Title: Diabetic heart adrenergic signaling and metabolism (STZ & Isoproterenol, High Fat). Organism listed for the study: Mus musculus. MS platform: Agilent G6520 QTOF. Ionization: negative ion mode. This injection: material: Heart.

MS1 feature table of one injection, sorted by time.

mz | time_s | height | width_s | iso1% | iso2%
600.209 | 153 | 6.9e2 | 12 | - | -
430.957 | 154 | 7.6e2 | 38 | - | -
202.038 | 154 | 7.3e2 | 9 | - | -
259.906 | 156 | 7.3e2 | 62 | - | -
286.082 | 156 | 7.2e2 | 10 | - | -
209.057 | 157 | 9.4e2 | 36 | - | -
230.970 | 157 | 7.9e2 | 21 | - | -
521.084 | 157 | 6.4e2 | 15 | - | -
209.052 | 158 | 8.9e2 | 10 | - | -
711.908 | 158 | 8.4e2 | 40 | - | -
230.902 | 158 | 7.6e2 | 52 | - | -
188.925 | 159 | 8.0e2 | 47 | - | -
347.066 | 159 | 6.7e2 | 26 | - | -
246.881 | 161 | 6.4e2 | 12 | - | -
156.937 | 162 | 7.3e2 | 12 | - | -
345.072 | 163 | 1.1e3 | 14 | - | -
276.039 | 163 | 8.2e2 | 8 | - | -
600.205 | 163 | 6.6e2 | 5 | 58 | -
265.132 | 164 | 8.2e2 | 42 | - | -
171.126 | 164 | 7.4e2 | 30 | - | -
212.066 | 164 | 6.5e2 | 20 | - | -
407.136 | 165 | 8.2e2 | 23 | - | -
198.942 | 166 | 1.0e3 | 61 | - | -
209.053 | 166 | 6.6e2 | 10 | - | -
286.893 | 168 | 1.2e3 | 11 | - | -
176.884 | 169 | 1.1e3 | 15 | - | -
286.089 | 169 | 7.5e2 | 6 | - | -
180.979 | 169 | 6.9e2 | 28 | - | -
233.907 | 169 | 6.5e2 | 10 | - | -
202.040 | 170 | 9.0e2 | 7 | - | -
234.908 | 171 | 8.7e2 | 24 | - | -
152.928 | 171 | 7.7e2 | 29 | - | -
253.005 | 171 | 6.6e2 | 16 | - | -
336.878 | 172 | 7.1e2 | 11 | - | -
330.960 | 172 | 6.7e2 | 6 | - | -
327.011 | 174 | 1.1e3 | 88 | - | -
312.890 | 174 | 1.1e3 | 81 | - | -
316.862 | 174 | 8.7e2 | 85 | - | -
261.044 | 177 | 8.4e2 | 18 | - | -
280.970 | 177 | 6.7e2 | 17 | - | -
